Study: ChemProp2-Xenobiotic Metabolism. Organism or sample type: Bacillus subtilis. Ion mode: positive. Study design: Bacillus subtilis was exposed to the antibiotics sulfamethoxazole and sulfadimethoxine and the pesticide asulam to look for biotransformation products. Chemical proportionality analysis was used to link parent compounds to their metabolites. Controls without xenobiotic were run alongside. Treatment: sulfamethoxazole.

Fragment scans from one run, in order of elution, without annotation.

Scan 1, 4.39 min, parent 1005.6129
mz | Relative intensity
74.097 | 0.773
147.185 | 0.179
169.123 | 0.049
183.162 | 1.000
184.164 | 0.056
185.159 | 0.463
294.222 | 0.068
303.338 | 0.056
389.024 | 0.048
401.293 | 0.097
403.292 | 0.304
405.289 | 0.137

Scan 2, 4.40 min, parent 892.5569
mz | Relative intensity
74.097 | 0.783
147.186 | 0.140
183.162 | 1.000
185.159 | 0.159
292.227 | 0.098
401.294 | 0.226
403.290 | 0.130

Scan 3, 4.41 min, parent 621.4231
mz | Relative intensity
74.097 | 1.000
147.186 | 0.091
183.162 | 0.486
185.159 | 0.122

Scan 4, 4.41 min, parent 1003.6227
mz | Relative intensity
74.097 | 0.533
147.186 | 0.139
183.163 | 1.000
185.159 | 0.254
218.982 | 0.093
219.007 | 0.057
292.227 | 0.063
401.294 | 0.237
403.292 | 0.288

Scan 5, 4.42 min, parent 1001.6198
mz | Relative intensity
74.097 | 0.590
103.114 | 0.052
147.186 | 0.193
183.162 | 1.000
185.159 | 0.106
292.228 | 0.072
303.332 | 0.083
371.406 | 0.049
401.293 | 0.339
403.291 | 0.203
439.338 | 0.049
451.819 | 0.046
675.741 | 0.055

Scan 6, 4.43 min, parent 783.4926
mz | Relative intensity
74.097 | 0.996
147.186 | 0.191
183.162 | 1.000
185.160 | 0.221
292.226 | 0.066
303.310 | 0.042
303.344 | 0.050
401.293 | 0.120
403.290 | 0.078

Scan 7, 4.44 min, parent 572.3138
mz | Relative intensity
57.992 | 0.058
59.050 | 0.061
74.097 | 1.000
96.079 | 0.167
132.055 | 0.863
134.052 | 0.483
183.163 | 0.121
185.159 | 0.083
205.145 | 0.067
244.263 | 0.086
245.267 | 0.153
303.347 | 0.085
339.973 | 0.062
377.660 | 0.057
511.160 | 0.055

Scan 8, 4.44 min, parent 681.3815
mz | Relative intensity
74.097 | 0.753
96.079 | 0.099
132.055 | 1.000
134.052 | 0.493
183.162 | 0.188
185.159 | 0.128
205.145 | 0.160
207.141 | 0.074
241.121 | 0.068
243.118 | 0.142
352.181 | 0.092
354.179 | 0.047

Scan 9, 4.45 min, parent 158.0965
mz | Relative intensity
55.935 | 0.033
72.081 | 0.063
78.998 | 0.080
97.008 | 0.241
106.992 | 0.223
113.060 | 0.059
125.003 | 0.782
148.019 | 0.043
158.097 | 1.000

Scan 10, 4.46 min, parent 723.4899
mz | Relative intensity
54.056 | 0.050
70.066 | 0.137
74.097 | 0.123
191.102 | 0.050
229.155 | 0.072
238.864 | 0.062
268.138 | 0.056
303.319 | 0.184
684.080 | 0.063
714.032 | 0.063
723.486 | 1.000

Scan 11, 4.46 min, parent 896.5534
mz | Relative intensity
74.097 | 1.000
147.185 | 0.182
183.162 | 0.923
184.166 | 0.052
185.159 | 0.569
292.227 | 0.049
294.225 | 0.066
401.293 | 0.062
403.291 | 0.302
405.288 | 0.130

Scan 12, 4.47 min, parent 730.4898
mz | Relative intensity
74.097 | 1.000
147.186 | 0.125
183.162 | 0.779
185.159 | 0.151

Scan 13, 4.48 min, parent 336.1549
mz | Relative intensity
62.982 | 0.104
186.157 | 0.032
219.835 | 0.148
336.155 | 1.000

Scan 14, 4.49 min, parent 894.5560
mz | Relative intensity
74.097 | 0.829
147.186 | 0.174
183.162 | 1.000
185.159 | 0.296
292.229 | 0.067
294.225 | 0.058
401.294 | 0.132
403.291 | 0.235

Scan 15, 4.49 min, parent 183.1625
mz | Relative intensity
56.943 | 0.071
57.071 | 0.068
72.938 | 0.193
74.097 | 0.705
90.948 | 0.087
105.034 | 1.000
113.964 | 0.447
131.974 | 0.246
141.959 | 0.059
148.977 | 0.043
155.975 | 0.046
159.969 | 0.132

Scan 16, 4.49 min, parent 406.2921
mz | Relative intensity
53.935 | 0.045
57.071 | 0.058
74.097 | 1.000
75.100 | 0.218
147.188 | 0.058
185.159 | 0.080
330.864 | 0.049

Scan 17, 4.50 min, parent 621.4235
mz | Relative intensity
74.097 | 1.000
147.186 | 0.093
183.162 | 0.505
185.159 | 0.121

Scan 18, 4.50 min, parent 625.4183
mz | Relative intensity
74.097 | 1.000
147.185 | 0.084
183.162 | 0.260
185.159 | 0.357

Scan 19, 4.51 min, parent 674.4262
mz | Relative intensity
57.034 | 0.123
59.050 | 1.000
74.097 | 0.941
99.081 | 0.042
117.091 | 0.234
147.186 | 0.103
175.133 | 0.047
183.162 | 0.599
185.160 | 0.116
220.901 | 0.049

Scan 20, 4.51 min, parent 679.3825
mz | Relative intensity
74.097 | 0.627
96.079 | 0.077
132.055 | 1.000
134.052 | 0.163
147.186 | 0.059
183.163 | 0.259
185.160 | 0.069
205.145 | 0.140
241.121 | 0.117
243.119 | 0.059
350.187 | 0.071
352.185 | 0.068

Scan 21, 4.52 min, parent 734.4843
mz | Relative intensity
74.097 | 1.000
147.186 | 0.133
183.163 | 0.534
185.160 | 0.497

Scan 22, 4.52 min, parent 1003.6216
mz | Relative intensity
74.097 | 0.526
147.186 | 0.145
183.163 | 1.000
185.160 | 0.231
292.227 | 0.065
303.324 | 0.065
401.294 | 0.287
403.291 | 0.343
405.286 | 0.059

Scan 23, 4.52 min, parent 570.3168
mz | Relative intensity
57.034 | 0.200
59.050 | 0.045
74.097 | 0.805
96.079 | 0.140
132.055 | 1.000
134.052 | 0.269
183.162 | 0.171
185.159 | 0.054
205.144 | 0.103
241.120 | 0.053
303.319 | 0.090

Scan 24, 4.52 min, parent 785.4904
mz | Relative intensity
74.097 | 1.000
147.186 | 0.173
183.162 | 0.891
185.159 | 0.407
292.229 | 0.056
294.225 | 0.088
403.291 | 0.126

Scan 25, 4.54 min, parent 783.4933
mz | Relative intensity
74.097 | 0.963
147.186 | 0.144
183.162 | 1.000
185.159 | 0.153
218.774 | 0.056
218.800 | 0.100
303.336 | 0.056
401.294 | 0.091
403.294 | 0.056

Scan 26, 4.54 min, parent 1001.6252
mz | Relative intensity
74.097 | 0.580
147.185 | 0.123
183.162 | 1.000
185.159 | 0.083
261.190 | 0.050
292.227 | 0.064
401.294 | 0.431
403.292 | 0.202
734.289 | 0.049
791.776 | 0.056

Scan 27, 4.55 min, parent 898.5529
mz | Relative intensity
74.097 | 1.000
147.185 | 0.190
169.949 | 0.052
183.162 | 0.900
185.159 | 0.757
294.227 | 0.110
403.290 | 0.258
405.287 | 0.244
847.887 | 0.072

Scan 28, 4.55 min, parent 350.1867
mz | Relative intensity
74.097 | 1.000
80.078 | 0.058
80.949 | 0.057
96.079 | 0.140
132.055 | 0.695
224.880 | 0.078
243.958 | 0.059
274.222 | 0.058

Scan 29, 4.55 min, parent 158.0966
mz | Relative intensity
55.935 | 0.027
72.081 | 0.059
78.998 | 0.072
97.008 | 0.221
106.992 | 0.164
113.060 | 0.067
125.003 | 0.658
148.019 | 0.043
158.097 | 1.000

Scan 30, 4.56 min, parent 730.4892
mz | Relative intensity
74.097 | 1.000
147.186 | 0.135
183.162 | 0.828
185.159 | 0.170

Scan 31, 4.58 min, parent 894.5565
mz | Relative intensity
74.097 | 0.778
147.186 | 0.136
183.163 | 1.000
185.159 | 0.340
292.229 | 0.064
294.225 | 0.051
401.294 | 0.140
403.291 | 0.232
405.290 | 0.045

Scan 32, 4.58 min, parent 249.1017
mz | Relative intensity
105.034 | 0.422
118.065 | 0.050
119.069 | 0.050
132.053 | 0.032
189.066 | 0.694
217.958 | 0.070
249.102 | 1.000

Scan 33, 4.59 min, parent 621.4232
mz | Relative intensity
74.097 | 1.000
147.186 | 0.096
183.162 | 0.517
185.159 | 0.121

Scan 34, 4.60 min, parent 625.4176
mz | Relative intensity
74.097 | 1.000
147.185 | 0.079
183.162 | 0.260
185.159 | 0.351

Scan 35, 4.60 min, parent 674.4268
mz | Relative intensity
59.050 | 0.127
74.097 | 1.000
147.186 | 0.135
183.162 | 0.785
185.160 | 0.154

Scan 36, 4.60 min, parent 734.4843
mz | Relative intensity
74.097 | 1.000
147.186 | 0.139
183.162 | 0.548
185.159 | 0.480

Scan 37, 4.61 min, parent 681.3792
mz | Relative intensity
74.097 | 0.816
96.079 | 0.091
132.055 | 1.000
134.052 | 0.475
147.186 | 0.048
183.162 | 0.202
185.159 | 0.109
205.144 | 0.165
207.141 | 0.095
241.120 | 0.081
243.118 | 0.130
352.184 | 0.095

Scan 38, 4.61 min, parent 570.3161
mz | Relative intensity
74.097 | 0.832
96.079 | 0.111
132.055 | 1.000
134.052 | 0.193
183.163 | 0.103
205.144 | 0.088
218.983 | 0.149

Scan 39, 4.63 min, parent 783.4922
mz | Relative intensity
74.097 | 0.864
147.186 | 0.138
183.162 | 1.000
185.159 | 0.205
218.118 | 0.204
292.229 | 0.063
401.294 | 0.089
403.290 | 0.089
635.430 | 0.042

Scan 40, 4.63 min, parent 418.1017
mz | Relative intensity
74.097 | 1.000
119.086 | 0.290
120.081 | 0.043
120.090 | 0.258

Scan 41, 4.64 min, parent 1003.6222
mz | Relative intensity
74.097 | 0.631
147.186 | 0.130
183.162 | 1.000
185.160 | 0.237
292.227 | 0.053
294.225 | 0.042
303.337 | 0.066
401.295 | 0.213
403.292 | 0.225
405.290 | 0.042

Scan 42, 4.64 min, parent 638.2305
mz | Relative intensity
74.097 | 1.000
100.026 | 0.053
183.162 | 0.136
217.917 | 0.272
217.943 | 0.097
303.337 | 0.084
347.718 | 0.050
409.757 | 0.052
530.841 | 0.048
558.251 | 0.051

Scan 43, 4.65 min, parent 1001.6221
mz | Relative intensity
74.097 | 0.523
147.185 | 0.110
183.162 | 1.000
185.159 | 0.078
292.227 | 0.066
303.317 | 0.071
401.294 | 0.364
403.291 | 0.143

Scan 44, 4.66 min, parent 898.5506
mz | Relative intensity
74.097 | 1.000
132.055 | 0.052
139.029 | 0.051
147.186 | 0.202
153.948 | 0.049
175.063 | 0.049
175.081 | 0.047
183.162 | 0.816
184.166 | 0.062
185.160 | 0.849
279.228 | 0.060
294.224 | 0.105
296.221 | 0.092
303.328 | 0.077
313.176 | 0.052
322.138 | 0.052
403.290 | 0.154
405.288 | 0.214
407.284 | 0.062
459.538 | 0.057

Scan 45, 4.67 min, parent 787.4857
mz | Relative intensity
74.097 | 1.000
78.092 | 0.049
132.055 | 0.073
147.185 | 0.120
183.163 | 0.662
185.160 | 0.468
230.006 | 0.059
284.980 | 0.064
319.862 | 0.055
403.290 | 0.104
536.307 | 0.062
647.444 | 0.070

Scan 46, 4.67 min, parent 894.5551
mz | Relative intensity
74.097 | 0.873
147.186 | 0.161
183.162 | 1.000
185.159 | 0.352
292.228 | 0.067
294.224 | 0.045
401.294 | 0.149
403.292 | 0.232
405.289 | 0.052

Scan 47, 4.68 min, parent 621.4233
mz | Relative intensity
74.097 | 1.000
147.186 | 0.099
183.162 | 0.511
185.159 | 0.126

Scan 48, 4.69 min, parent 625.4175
mz | Relative intensity
74.097 | 1.000
147.186 | 0.091
183.162 | 0.234
185.159 | 0.378

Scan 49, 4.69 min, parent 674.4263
mz | Relative intensity
74.097 | 1.000
80.948 | 0.044
147.186 | 0.149
183.162 | 0.749
185.159 | 0.146
219.063 | 0.116

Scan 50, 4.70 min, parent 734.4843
mz | Relative intensity
59.050 | 0.126
74.097 | 1.000
147.186 | 0.133
183.162 | 0.525
185.159 | 0.538

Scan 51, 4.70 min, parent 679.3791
mz | Relative intensity
74.097 | 0.604
96.079 | 0.064
132.055 | 1.000
134.052 | 0.194
147.185 | 0.054
183.162 | 0.248
185.159 | 0.061
205.144 | 0.171
219.875 | 0.081
241.121 | 0.110
243.118 | 0.062
350.187 | 0.073
352.184 | 0.073

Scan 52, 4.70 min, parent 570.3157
mz | Relative intensity
74.097 | 0.784
96.079 | 0.103
132.055 | 1.000
134.052 | 0.231
183.162 | 0.105
205.145 | 0.126
241.121 | 0.051
249.044 | 0.040
303.329 | 0.052

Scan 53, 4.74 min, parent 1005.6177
mz | Relative intensity
74.097 | 0.721
147.186 | 0.199
182.967 | 0.064
183.162 | 1.000
185.159 | 0.499
238.785 | 0.046
292.229 | 0.083
303.337 | 0.143
401.291 | 0.138
403.291 | 0.410
405.287 | 0.188

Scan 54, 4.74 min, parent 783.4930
mz | Relative intensity
63.886 | 0.042
74.097 | 1.000
147.185 | 0.170
183.162 | 0.977
185.159 | 0.225
292.229 | 0.081
401.291 | 0.101
403.287 | 0.066
598.481 | 0.049
647.921 | 0.045

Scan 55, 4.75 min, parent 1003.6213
mz | Relative intensity
74.097 | 0.535
147.185 | 0.173
183.162 | 1.000
185.160 | 0.241
294.224 | 0.089
303.316 | 0.079
401.296 | 0.322
403.291 | 0.374
405.287 | 0.087

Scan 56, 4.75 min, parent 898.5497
mz | Relative intensity
74.097 | 1.000
147.185 | 0.193
183.162 | 0.622
184.165 | 0.080
185.159 | 0.795
257.736 | 0.052
294.224 | 0.114
403.290 | 0.206
405.286 | 0.222
439.343 | 0.053
803.482 | 0.059

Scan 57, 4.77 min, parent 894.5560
mz | Relative intensity
74.097 | 0.884
147.186 | 0.167
183.162 | 1.000
185.159 | 0.296
292.228 | 0.071
294.225 | 0.047
401.295 | 0.180
403.291 | 0.209
405.286 | 0.046

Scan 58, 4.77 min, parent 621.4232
mz | Relative intensity
74.097 | 1.000
147.186 | 0.090
183.162 | 0.546
185.159 | 0.133

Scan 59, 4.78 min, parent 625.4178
mz | Relative intensity
74.097 | 1.000
75.100 | 0.048
147.186 | 0.118
183.163 | 0.287
185.159 | 0.382
219.973 | 0.042

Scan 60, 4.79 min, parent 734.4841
mz | Relative intensity
74.097 | 1.000
147.186 | 0.137
183.162 | 0.523
185.159 | 0.484

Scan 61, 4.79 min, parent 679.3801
mz | Relative intensity
74.097 | 0.621
96.079 | 0.086
132.055 | 1.000
134.052 | 0.197
147.185 | 0.069
183.162 | 0.215
185.159 | 0.048
205.144 | 0.176
220.084 | 0.074
241.121 | 0.139
243.118 | 0.053
350.186 | 0.049
352.182 | 0.090

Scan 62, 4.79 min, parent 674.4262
mz | Relative intensity
59.050 | 0.053
74.097 | 1.000
147.186 | 0.130
183.162 | 0.682
185.160 | 0.133

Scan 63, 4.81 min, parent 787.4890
mz | Relative intensity
64.890 | 0.054
74.097 | 1.000
75.941 | 0.067
130.013 | 0.058
132.055 | 0.082
147.185 | 0.084
151.119 | 0.055
183.162 | 0.853
185.159 | 0.446
403.291 | 0.111
620.903 | 0.068
